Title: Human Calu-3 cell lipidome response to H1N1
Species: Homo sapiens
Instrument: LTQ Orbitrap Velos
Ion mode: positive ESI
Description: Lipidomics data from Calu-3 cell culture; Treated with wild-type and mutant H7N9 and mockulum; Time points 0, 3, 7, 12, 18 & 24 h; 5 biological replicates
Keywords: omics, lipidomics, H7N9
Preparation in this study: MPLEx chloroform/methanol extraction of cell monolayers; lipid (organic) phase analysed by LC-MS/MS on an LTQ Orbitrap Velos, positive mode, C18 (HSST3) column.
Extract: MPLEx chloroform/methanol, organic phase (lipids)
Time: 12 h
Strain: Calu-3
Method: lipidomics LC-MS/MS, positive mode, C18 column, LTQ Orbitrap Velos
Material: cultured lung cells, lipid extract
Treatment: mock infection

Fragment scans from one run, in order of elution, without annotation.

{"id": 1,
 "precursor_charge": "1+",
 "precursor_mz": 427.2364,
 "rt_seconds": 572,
 "mz_array": [110.952, 129.033, 141.154, 269.171, 287.198, 409.342, 410.268],
 "intensity_array": [38, 119, 30, 999, 215, 111, 27]}

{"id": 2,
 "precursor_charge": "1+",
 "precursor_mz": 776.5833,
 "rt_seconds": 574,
 "mz_array": [183.929, 219.029, 291.014, 296.076, 312.196, 451.130, 465.395, 492.000, 493.015, 534.352, 574.401, 591.525, 622.591, 642.116, 645.908, 678.985, 715.375, 754.374, 758.409, 759.605, 761.737, 772.730],
 "intensity_array": [71, 76, 68, 86, 162, 87, 68, 92, 125, 127, 71, 999, 64, 90, 153, 150, 68, 99, 459, 159, 63, 103]}

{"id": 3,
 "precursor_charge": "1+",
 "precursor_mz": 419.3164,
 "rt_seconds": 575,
 "mz_array": [127.085, 149.025, 265.253, 274.016, 275.128, 289.191, 293.123, 297.180, 298.339, 334.118, 359.016, 360.003, 361.027, 363.239, 373.245, 375.116, 378.049, 383.357, 387.471, 401.279, 402.291, 410.824],
 "intensity_array": [657, 188, 44, 106, 999, 36, 644, 56, 30, 25, 100, 29, 51, 31, 56, 84, 32, 30, 43, 414, 155, 69]}

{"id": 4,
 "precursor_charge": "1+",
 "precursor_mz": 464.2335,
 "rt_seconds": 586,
 "mz_array": [307.178, 352.203, 358.861, 362.288, 365.283, 371.304, 404.165, 405.335, 406.193, 407.119, 408.164, 417.969, 419.956, 421.024, 422.991, 428.392, 432.264, 443.972, 446.245, 447.234, 455.408, 464.229],
 "intensity_array": [51, 52, 64, 61, 77, 44, 151, 110, 51, 68, 211, 54, 266, 54, 72, 88, 45, 74, 470, 999, 211, 821]}

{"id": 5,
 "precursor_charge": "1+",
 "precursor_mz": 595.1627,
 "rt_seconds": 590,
 "mz_array": [117.010, 147.021, 147.080, 147.117, 239.047, 295.110, 376.995, 393.085, 407.006, 408.009, 509.088, 539.098, 565.151, 595.161],
 "intensity_array": [999, 31, 22, 71, 23, 29, 20, 78, 610, 27, 87, 54, 95, 884]}

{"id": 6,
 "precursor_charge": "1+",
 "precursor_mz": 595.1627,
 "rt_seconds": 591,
 "mz_array": [406.938, 509.034, 535.222, 537.264, 539.130, 540.137, 550.985, 565.148, 577.059, 578.221],
 "intensity_array": [52, 40, 26, 25, 999, 23, 25, 213, 89, 32]}

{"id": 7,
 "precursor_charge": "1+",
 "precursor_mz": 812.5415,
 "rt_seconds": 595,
 "mz_array": [207.909, 208.934, 456.352, 528.466, 605.560, 606.238, 627.642, 645.683, 714.604, 725.568, 727.311, 728.038, 748.926, 790.670],
 "intensity_array": [768, 21, 33, 72, 782, 26, 539, 94, 444, 999, 31, 28, 53, 63]}

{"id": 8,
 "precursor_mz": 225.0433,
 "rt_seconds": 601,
 "mz_array": [95.114, 105.127, 113.148, 115.113, 121.105, 137.175, 150.971, 153.136, 155.022, 165.196, 167.085, 169.034, 179.147, 183.015, 189.236, 197.133, 207.212, 207.911, 208.989, 210.876],
 "intensity_array": [31, 491, 29, 33, 25, 43, 29, 20, 42, 33, 21, 33, 67, 39, 72, 96, 530, 57, 999, 51]}

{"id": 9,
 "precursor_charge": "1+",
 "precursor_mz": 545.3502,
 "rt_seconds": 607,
 "mz_array": [249.116, 314.315, 351.202, 371.427, 415.139, 447.548, 460.094, 460.991, 485.216, 486.477, 487.305, 489.108, 500.991, 501.968, 504.165, 509.405, 510.012, 514.961, 527.273, 528.151, 536.336, 537.105],
 "intensity_array": [101, 94, 343, 106, 97, 94, 311, 158, 275, 493, 291, 131, 348, 402, 127, 100, 132, 114, 999, 794, 446, 137]}

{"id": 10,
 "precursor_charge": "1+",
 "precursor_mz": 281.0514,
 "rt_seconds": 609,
 "mz_array": [111.113, 124.158, 155.147, 160.149, 175.067, 181.126, 206.917, 209.187, 217.183, 220.745, 222.142, 235.187, 237.231, 239.234, 244.224, 253.154, 262.189, 263.133, 264.132, 266.295],
 "intensity_array": [159, 61, 127, 149, 94, 49, 71, 92, 100, 49, 148, 569, 146, 208, 148, 498, 90, 999, 147, 105]}

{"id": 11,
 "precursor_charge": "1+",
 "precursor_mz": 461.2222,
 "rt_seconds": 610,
 "mz_array": [297.228, 353.189, 354.333, 400.965, 405.139, 406.204, 443.244, 444.403],
 "intensity_array": [31, 813, 22, 21, 999, 34, 71, 32]}

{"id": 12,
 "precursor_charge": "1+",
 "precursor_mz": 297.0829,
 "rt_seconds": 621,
 "mz_array": [105.084, 111.084, 167.135, 193.174, 219.123, 223.131, 235.126, 237.141, 239.153, 241.214, 251.271, 255.137, 256.123, 261.085, 279.235, 280.320, 281.067],
 "intensity_array": [24, 30, 26, 46, 64, 33, 38, 58, 28, 39, 31, 43, 26, 86, 999, 71, 633]}

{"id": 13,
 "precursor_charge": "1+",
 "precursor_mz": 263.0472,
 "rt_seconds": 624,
 "mz_array": [105.118, 123.107, 147.191, 149.184, 153.073, 157.022, 161.106, 165.095, 177.115, 187.158, 189.144, 201.126, 203.131, 205.128, 207.113, 217.216, 219.026, 221.028, 227.088, 235.157, 245.222, 246.116],
 "intensity_array": [137, 34, 25, 74, 31, 41, 40, 79, 32, 32, 78, 66, 54, 34, 138, 127, 74, 26, 43, 38, 999, 49]}

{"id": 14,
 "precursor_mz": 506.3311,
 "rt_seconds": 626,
 "mz_array": [409.204, 446.185, 450.150, 461.398, 462.520, 463.751, 488.214, 489.359, 500.493],
 "intensity_array": [20, 90, 41, 26, 22, 22, 153, 999, 51]}

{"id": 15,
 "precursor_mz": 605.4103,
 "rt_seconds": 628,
 "mz_array": [265.254, 509.372, 519.985, 546.415, 547.383, 587.171],
 "intensity_array": [44, 62, 21, 167, 999, 26]}

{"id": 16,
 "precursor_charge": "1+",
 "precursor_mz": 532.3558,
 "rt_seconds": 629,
 "mz_array": [431.249, 487.330, 515.413],
 "intensity_array": [234, 999, 42]}

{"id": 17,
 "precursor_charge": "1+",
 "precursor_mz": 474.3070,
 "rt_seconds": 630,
 "mz_array": [208.094, 210.812, 275.158, 290.128, 365.334, 368.404, 373.749, 387.240, 389.131, 391.092, 416.923, 418.379, 419.261, 423.296, 431.245, 456.353, 457.240, 457.900],
 "intensity_array": [24, 28, 29, 38, 24, 29, 66, 23, 61, 38, 40, 20, 92, 45, 79, 97, 999, 44]}

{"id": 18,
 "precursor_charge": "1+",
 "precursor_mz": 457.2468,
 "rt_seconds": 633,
 "mz_array": [157.089, 237.011, 250.917, 261.320, 271.277, 283.118, 329.267, 343.177, 372.265, 373.327, 378.135, 383.230, 398.203, 399.218, 412.949, 413.882, 415.394, 416.236, 425.272, 439.236, 440.121, 448.885],
 "intensity_array": [164, 100, 107, 105, 170, 106, 301, 98, 118, 106, 105, 161, 101, 289, 122, 132, 153, 107, 125, 999, 153, 160]}

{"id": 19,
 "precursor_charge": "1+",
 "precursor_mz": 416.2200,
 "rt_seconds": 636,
 "mz_array": [197.015, 228.261, 259.010, 294.137, 300.258, 305.003, 315.224, 329.025, 334.935, 340.959, 342.207, 357.168, 359.300, 360.270, 361.197, 372.952, 374.892, 381.465, 398.115, 399.188, 400.410, 401.061],
 "intensity_array": [119, 71, 80, 78, 109, 103, 82, 182, 146, 101, 122, 278, 232, 106, 83, 203, 146, 119, 224, 999, 175, 448]}

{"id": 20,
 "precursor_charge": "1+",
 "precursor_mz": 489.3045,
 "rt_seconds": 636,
 "mz_array": [319.108, 320.112, 321.116, 375.172, 376.175, 377.178, 432.238, 433.240],
 "intensity_array": [46, 145, 117, 95, 585, 999, 48, 179]}

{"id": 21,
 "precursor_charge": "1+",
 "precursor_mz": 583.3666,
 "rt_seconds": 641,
 "mz_array": [97.076, 118.987, 148.085, 260.319, 296.962, 464.006, 505.354, 511.785, 525.250, 543.253, 561.264],
 "intensity_array": [422, 45, 58, 45, 56, 55, 47, 51, 370, 999, 292]}

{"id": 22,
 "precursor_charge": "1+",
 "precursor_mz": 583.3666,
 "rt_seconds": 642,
 "mz_array": [309.182, 367.113, 387.342, 395.298, 396.292, 417.304, 487.537, 496.094, 501.202, 511.329, 523.224, 525.269, 526.338, 527.403, 539.078, 543.305, 548.427, 555.359, 565.277, 566.350, 567.099, 575.162],
 "intensity_array": [25, 26, 30, 38, 26, 29, 34, 26, 26, 38, 106, 999, 56, 79, 25, 46, 41, 44, 220, 87, 38, 64]}

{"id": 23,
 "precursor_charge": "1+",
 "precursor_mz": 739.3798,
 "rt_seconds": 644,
 "mz_array": [377.446, 396.168, 419.205, 469.143, 531.257, 547.273, 551.523, 559.306, 583.545, 609.034, 610.297, 619.506, 641.430, 649.365, 662.384, 679.493, 694.389, 695.364, 707.202, 711.474, 712.151, 721.381],
 "intensity_array": [206, 133, 139, 168, 538, 150, 105, 125, 232, 178, 756, 146, 816, 196, 349, 259, 114, 831, 106, 130, 192, 999]}

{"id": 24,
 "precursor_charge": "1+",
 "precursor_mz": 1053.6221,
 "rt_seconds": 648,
 "mz_array": [585.314, 623.300, 669.255, 684.965, 820.926, 934.352, 942.426, 947.179, 973.800, 997.458, 1004.989, 1010.658, 1011.993, 1015.412, 1017.242, 1021.322, 1026.500, 1034.661, 1035.592, 1036.311, 1044.349, 1049.996],
 "intensity_array": [123, 360, 169, 137, 218, 184, 187, 372, 197, 999, 120, 262, 256, 191, 203, 155, 227, 217, 587, 161, 391, 129]}

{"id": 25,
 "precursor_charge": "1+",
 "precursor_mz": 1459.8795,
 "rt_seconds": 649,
 "mz_array": [443.266, 886.629, 951.862, 973.426, 1035.616, 1039.635, 1111.317, 1216.641, 1285.838, 1289.794, 1302.580, 1305.519, 1311.307, 1353.139, 1400.393, 1417.238, 1421.093, 1429.661, 1437.979, 1454.294],
 "intensity_array": [240, 657, 293, 568, 323, 713, 260, 779, 118, 270, 199, 45, 431, 325, 320, 408, 433, 686, 999, 345]}

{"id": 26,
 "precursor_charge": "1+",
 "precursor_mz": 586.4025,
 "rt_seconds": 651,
 "mz_array": [487.443, 488.438, 525.267, 526.303, 527.379, 528.288, 530.263, 531.285, 544.307, 545.313, 547.350, 568.925, 569.549],
 "intensity_array": [176, 24, 198, 999, 137, 21, 67, 20, 37, 132, 25, 74, 113]}

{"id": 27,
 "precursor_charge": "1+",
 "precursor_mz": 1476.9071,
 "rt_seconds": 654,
 "mz_array": [459.200, 687.519, 967.379, 990.514, 1222.559, 1298.567, 1389.917, 1417.247, 1418.563, 1419.434, 1429.254, 1442.068, 1457.825, 1458.823],
 "intensity_array": [308, 231, 547, 855, 403, 999, 67, 751, 421, 214, 282, 161, 185, 418]}

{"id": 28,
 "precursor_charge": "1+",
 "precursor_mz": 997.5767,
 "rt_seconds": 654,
 "mz_array": [184.118, 195.116, 215.869, 247.983, 261.083, 263.029, 273.132, 403.867, 454.351, 483.032, 509.279, 510.282, 511.285, 520.364, 547.529, 565.903, 593.795, 610.103, 647.346, 663.992, 779.578, 805.577],
 "intensity_array": [24, 34, 25, 28, 25, 29, 25, 29, 22, 25, 570, 999, 538, 27, 27, 28, 24, 28, 28, 27, 28, 27]}

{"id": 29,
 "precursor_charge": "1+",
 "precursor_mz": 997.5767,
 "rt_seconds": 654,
 "mz_array": [453.378, 454.221, 509.332, 510.316, 511.427, 704.291, 713.646, 769.561, 817.152, 824.485, 884.484, 885.437, 910.910, 939.570, 940.621, 941.554, 942.463, 953.200, 959.299, 970.556, 971.322, 984.653],
 "intensity_array": [27, 31, 415, 999, 483, 63, 41, 34, 49, 43, 69, 20, 37, 45, 425, 462, 138, 72, 54, 30, 48, 28]}

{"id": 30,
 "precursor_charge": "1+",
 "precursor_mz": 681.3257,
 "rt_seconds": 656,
 "mz_array": [194.914, 247.221, 369.291, 417.276, 453.256, 531.296, 572.317, 600.263, 621.020, 622.118, 626.313, 663.465, 665.373],
 "intensity_array": [624, 96, 184, 92, 97, 212, 259, 205, 211, 700, 277, 999, 127]}

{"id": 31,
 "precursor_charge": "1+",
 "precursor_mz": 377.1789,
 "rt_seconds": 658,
 "mz_array": [263.047, 264.050, 265.053, 319.109, 320.113, 321.116, 377.178],
 "intensity_array": [72, 238, 318, 29, 352, 999, 778]}

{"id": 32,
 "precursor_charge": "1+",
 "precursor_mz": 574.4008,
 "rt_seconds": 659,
 "mz_array": [90.047, 128.943, 164.020, 312.953, 319.108, 375.173, 378.742, 410.695, 431.238, 435.031, 518.216, 558.173],
 "intensity_array": [41, 46, 46, 48, 138, 999, 37, 39, 151, 44, 80, 144]}

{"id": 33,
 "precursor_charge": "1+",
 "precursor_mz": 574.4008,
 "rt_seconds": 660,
 "mz_array": [251.160, 384.256, 416.428, 428.429, 431.360, 437.376, 460.271, 487.289, 488.405, 514.374, 516.328, 517.248, 518.263, 519.267, 530.462, 532.456, 538.541, 539.226, 547.176, 556.119, 557.134, 557.928],
 "intensity_array": [30, 51, 30, 45, 39, 63, 30, 999, 91, 66, 62, 38, 150, 46, 47, 27, 60, 59, 144, 88, 276, 68]}

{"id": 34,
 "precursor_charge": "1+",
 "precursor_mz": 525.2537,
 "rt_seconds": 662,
 "mz_array": [95.121, 100.992, 141.069, 147.116, 159.081, 239.046, 263.037, 319.098, 337.023, 359.126, 374.150, 375.151, 413.054, 431.219, 469.117, 525.251],
 "intensity_array": [8, 8, 13, 33, 13, 37, 11, 15, 206, 10, 13, 25, 148, 13, 283, 999]}

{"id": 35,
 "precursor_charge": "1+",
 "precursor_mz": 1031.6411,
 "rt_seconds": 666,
 "mz_array": [223.138, 373.080, 443.366, 529.193, 545.236, 690.794, 722.546, 788.365, 812.125, 863.344, 919.496, 928.601, 950.135, 973.858, 974.599, 975.567, 976.678, 977.830, 978.696, 999.432, 1013.672, 1014.679],
 "intensity_array": [24, 30, 22, 30, 83, 26, 30, 25, 23, 22, 24, 26, 24, 89, 236, 999, 234, 39, 26, 29, 96, 54]}

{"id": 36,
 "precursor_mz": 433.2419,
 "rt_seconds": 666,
 "mz_array": [98.984, 208.953, 210.950, 212.947, 320.112, 320.919, 321.116, 322.917, 376.175, 377.090, 377.178],
 "intensity_array": [999, 240, 285, 28, 52, 67, 64, 44, 81, 21, 290]}

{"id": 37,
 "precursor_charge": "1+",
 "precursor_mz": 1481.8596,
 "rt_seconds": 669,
 "mz_array": [531.430, 534.365, 747.370, 900.132, 940.680, 995.573, 996.589, 1014.486, 1097.486, 1265.835, 1361.267, 1396.918, 1412.505, 1426.016, 1426.852, 1427.762, 1438.443, 1440.761, 1446.410, 1460.512, 1464.418, 1469.840],
 "intensity_array": [28, 37, 38, 58, 189, 531, 999, 31, 30, 43, 49, 31, 36, 118, 251, 36, 44, 108, 46, 70, 68, 41]}

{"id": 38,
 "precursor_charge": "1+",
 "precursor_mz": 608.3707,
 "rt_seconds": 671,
 "mz_array": [323.205, 421.372, 423.206, 489.299, 493.343, 503.355, 508.979, 528.421, 546.309, 548.305, 549.357, 550.275, 551.402, 552.353, 553.190, 564.969, 566.428, 569.931, 572.231, 590.513, 591.363, 592.098],
 "intensity_array": [32, 36, 37, 28, 26, 33, 77, 186, 31, 999, 394, 393, 467, 200, 348, 32, 47, 50, 53, 275, 545, 41]}

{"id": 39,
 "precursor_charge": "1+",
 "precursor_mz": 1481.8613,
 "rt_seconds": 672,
 "mz_array": [531.519, 605.519, 877.388, 879.527, 909.440, 939.737, 973.472, 995.674, 996.722, 1113.859, 1151.408, 1249.411, 1392.840, 1397.799, 1400.981, 1423.250, 1424.596, 1425.959, 1461.636, 1463.592, 1464.595, 1478.889],
 "intensity_array": [40, 20, 34, 39, 35, 97, 27, 999, 115, 43, 23, 49, 24, 60, 31, 24, 25, 327, 63, 66, 35, 30]}

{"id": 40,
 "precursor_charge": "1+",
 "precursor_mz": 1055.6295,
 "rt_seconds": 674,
 "mz_array": [99.070, 125.044, 142.146, 229.812, 238.088, 269.794, 303.987, 317.718, 338.066, 375.155, 401.690, 409.876, 431.224, 478.993, 523.224, 531.258, 547.231, 644.175, 901.308, 917.366, 930.518, 1016.280],
 "intensity_array": [196, 238, 185, 191, 229, 182, 233, 211, 274, 349, 226, 219, 237, 231, 211, 480, 999, 231, 216, 217, 227, 227]}

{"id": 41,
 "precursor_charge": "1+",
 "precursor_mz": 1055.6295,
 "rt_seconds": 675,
 "mz_array": [531.284, 532.481, 547.272, 569.945, 585.379, 587.260, 827.309, 835.253, 894.491, 995.725, 996.954, 1000.093, 1012.805, 1013.670, 1015.723, 1017.339, 1018.145, 1018.794, 1021.508, 1023.977, 1026.505, 1038.912],
 "intensity_array": [999, 32, 839, 56, 51, 39, 36, 88, 35, 870, 102, 102, 29, 51, 40, 218, 58, 47, 45, 66, 24, 62]}

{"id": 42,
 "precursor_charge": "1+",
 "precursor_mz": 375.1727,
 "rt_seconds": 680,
 "mz_array": [263.047, 319.109, 375.172],
 "intensity_array": [463, 999, 557]}

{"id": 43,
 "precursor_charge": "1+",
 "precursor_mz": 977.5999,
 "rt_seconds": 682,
 "mz_array": [280.070, 319.106, 320.113, 321.116, 354.064, 373.139, 375.173, 376.175, 377.178, 378.181, 379.183, 394.168, 401.302, 404.057, 431.234, 432.239, 433.241, 434.242, 480.343, 489.299, 845.006, 921.427],
 "intensity_array": [31, 52, 95, 69, 34, 30, 445, 999, 848, 448, 103, 31, 29, 30, 145, 305, 403, 267, 37, 39, 31, 38]}

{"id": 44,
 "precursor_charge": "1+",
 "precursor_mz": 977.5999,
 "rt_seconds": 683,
 "mz_array": [263.025, 319.081, 320.125, 321.076, 322.104, 375.184, 376.163, 377.128, 378.146, 431.239, 432.254, 433.277, 434.407, 487.303, 488.338, 489.247, 490.252, 491.278, 531.177, 929.386, 933.876, 960.423],
 "intensity_array": [48, 97, 61, 84, 77, 198, 723, 612, 281, 228, 330, 765, 114, 403, 867, 999, 740, 227, 42, 59, 59, 113]}

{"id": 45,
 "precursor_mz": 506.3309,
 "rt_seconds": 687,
 "mz_array": [92.095, 106.917, 108.937, 137.084, 141.072, 230.989, 263.047, 291.285, 295.250, 375.155, 376.174, 377.178, 415.194, 432.237, 433.241, 489.303, 504.314],
 "intensity_array": [34, 40, 41, 39, 32, 35, 50, 37, 39, 283, 427, 747, 83, 289, 999, 679, 48]}

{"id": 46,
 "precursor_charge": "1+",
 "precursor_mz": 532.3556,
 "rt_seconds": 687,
 "mz_array": [195.003, 320.111, 375.172, 376.175, 431.234, 432.237, 488.300],
 "intensity_array": [31, 32, 471, 999, 226, 799, 289]}

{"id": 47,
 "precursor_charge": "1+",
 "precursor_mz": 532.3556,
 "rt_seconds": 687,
 "mz_array": [431.256, 432.232, 487.374, 488.308, 488.968],
 "intensity_array": [57, 198, 105, 999, 23]}

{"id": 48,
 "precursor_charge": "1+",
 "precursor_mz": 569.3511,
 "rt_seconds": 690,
 "mz_array": [121.065, 182.888, 246.898, 279.064, 306.974, 323.935, 337.023, 358.278, 375.152, 393.087, 405.315, 457.163, 475.173, 504.324, 510.283, 511.286, 513.225, 531.234, 554.168],
 "intensity_array": [48, 35, 22, 22, 22, 25, 39, 24, 68, 122, 100, 24, 100, 23, 139, 999, 126, 175, 38]}

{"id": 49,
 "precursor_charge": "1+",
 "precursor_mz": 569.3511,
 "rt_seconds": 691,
 "mz_array": [200.232, 274.230, 325.297, 355.378, 381.341, 393.223, 405.484, 449.305, 457.242, 509.355, 510.296, 511.305, 513.251, 514.401, 527.299, 528.416, 541.447, 551.241, 552.337, 554.246, 560.395],
 "intensity_array": [22, 26, 23, 23, 28, 48, 34, 83, 56, 92, 32, 500, 999, 124, 47, 30, 21, 64, 128, 24, 145]}

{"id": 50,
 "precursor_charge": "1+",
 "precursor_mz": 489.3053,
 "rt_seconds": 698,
 "mz_array": [319.113, 320.113, 321.115, 375.167, 376.175, 377.178, 431.220, 432.233, 433.240, 458.178, 487.284],
 "intensity_array": [54, 215, 195, 144, 567, 999, 35, 32, 99, 21, 24]}

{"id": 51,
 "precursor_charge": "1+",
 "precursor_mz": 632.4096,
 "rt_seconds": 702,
 "mz_array": [146.100, 217.189, 266.200, 294.225, 313.223, 321.187, 325.039, 352.416, 454.447, 532.376, 533.079, 547.483, 550.269, 570.339, 572.194, 573.174, 574.197, 594.445, 596.484, 600.594, 614.347, 615.497],
 "intensity_array": [35, 25, 29, 48, 31, 27, 33, 29, 23, 44, 46, 33, 100, 62, 999, 59, 26, 28, 34, 32, 92, 107]}

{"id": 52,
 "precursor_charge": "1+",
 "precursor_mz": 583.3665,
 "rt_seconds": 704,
 "mz_array": [96.055, 97.076, 100.917, 155.861, 202.765, 236.872, 283.146, 287.143, 331.897, 373.143, 375.156, 456.732, 525.251, 543.255, 561.267],
 "intensity_array": [59, 793, 47, 53, 47, 62, 55, 52, 60, 52, 212, 54, 807, 999, 220]}

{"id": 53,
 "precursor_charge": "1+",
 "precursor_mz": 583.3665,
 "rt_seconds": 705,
 "mz_array": [227.168, 231.053, 271.183, 284.122, 322.119, 402.440, 412.664, 428.218, 460.420, 501.594, 511.252, 523.166, 525.352, 526.547, 528.509, 543.294, 551.347, 565.124],
 "intensity_array": [49, 44, 38, 51, 41, 32, 31, 23, 50, 23, 92, 42, 999, 61, 39, 65, 62, 363]}

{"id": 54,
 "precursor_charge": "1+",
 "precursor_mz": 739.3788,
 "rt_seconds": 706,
 "mz_array": [412.177, 431.205, 473.250, 481.411, 493.392, 550.382, 609.215, 623.495, 625.354, 641.511, 657.992, 666.475, 667.141, 683.206, 684.354, 696.263, 704.449, 709.118, 712.013, 720.567, 721.701, 725.321],
 "intensity_array": [265, 236, 406, 461, 228, 220, 229, 189, 215, 873, 106, 142, 132, 999, 427, 356, 93, 209, 303, 946, 252, 125]}

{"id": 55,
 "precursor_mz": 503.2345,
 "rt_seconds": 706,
 "mz_array": [217.098, 235.109, 297.125, 315.134, 353.188, 371.199, 391.109, 447.169, 503.232],
 "intensity_array": [282, 8, 26, 12, 95, 16, 13, 354, 999]}

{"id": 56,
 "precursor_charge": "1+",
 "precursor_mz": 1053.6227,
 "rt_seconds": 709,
 "mz_array": [480.143, 491.265, 531.553, 882.577, 935.815, 997.680, 1003.404, 1010.121, 1025.621, 1035.358, 1041.743],
 "intensity_array": [153, 161, 321, 341, 341, 999, 137, 169, 421, 510, 254]}

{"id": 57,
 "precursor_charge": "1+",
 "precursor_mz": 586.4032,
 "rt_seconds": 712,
 "mz_array": [431.247, 435.362, 487.386, 488.341, 525.328, 526.236, 527.244, 530.224, 544.302, 545.235, 548.346, 550.228, 555.920, 568.708, 569.405, 577.756],
 "intensity_array": [26, 21, 300, 30, 387, 999, 135, 57, 50, 175, 22, 75, 22, 89, 232, 28]}

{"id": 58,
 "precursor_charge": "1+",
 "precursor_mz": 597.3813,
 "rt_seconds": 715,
 "mz_array": [227.163, 266.013, 401.316, 412.671, 453.395, 488.547, 493.232, 515.375, 537.275, 539.372, 541.231, 542.268, 552.331, 555.111, 570.464, 579.388, 581.351, 582.282],
 "intensity_array": [74, 62, 180, 81, 79, 76, 75, 135, 133, 133, 999, 82, 83, 52, 72, 308, 70, 81]}

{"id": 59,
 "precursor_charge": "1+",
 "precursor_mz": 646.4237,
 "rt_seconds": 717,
 "mz_array": [162.123, 363.130, 371.280, 381.325, 457.361, 548.346, 550.723, 587.311, 613.241, 622.463, 628.450, 630.307, 631.183, 632.324],
 "intensity_array": [180, 82, 171, 191, 210, 999, 260, 286, 82, 427, 357, 351, 424, 791]}

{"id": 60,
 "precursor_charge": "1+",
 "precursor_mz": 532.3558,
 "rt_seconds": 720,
 "mz_array": [319.109, 375.172, 431.234, 487.297, 532.353],
 "intensity_array": [43, 999, 828, 286, 43]}

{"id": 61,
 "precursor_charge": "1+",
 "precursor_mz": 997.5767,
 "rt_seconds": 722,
 "mz_array": [108.045, 132.065, 347.081, 375.160, 376.159, 423.684, 465.732, 509.279, 510.282, 511.285, 512.816, 535.028, 679.256, 713.509, 730.864, 830.397, 876.294, 889.756, 891.412, 907.432, 920.458, 950.157],
 "intensity_array": [26, 29, 25, 86, 64, 27, 27, 565, 999, 483, 25, 30, 29, 33, 33, 27, 34, 28, 26, 27, 27, 28]}

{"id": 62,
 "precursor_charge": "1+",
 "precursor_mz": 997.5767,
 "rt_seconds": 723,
 "mz_array": [353.337, 509.388, 510.337, 511.382, 584.332, 606.514, 608.427, 827.784, 886.866, 902.698, 917.972, 939.540, 940.651, 941.615, 942.636, 961.104, 979.061],
 "intensity_array": [27, 418, 999, 392, 23, 34, 30, 52, 34, 27, 31, 30, 313, 544, 73, 46, 114]}

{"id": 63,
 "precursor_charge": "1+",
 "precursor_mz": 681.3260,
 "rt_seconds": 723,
 "mz_array": [195.062, 411.707, 501.223, 504.203, 531.640, 571.200, 591.248, 600.371, 618.724, 622.343, 626.069, 639.392, 661.201, 663.213, 679.051],
 "intensity_array": [999, 405, 105, 175, 158, 281, 145, 374, 632, 282, 256, 259, 342, 685, 111]}
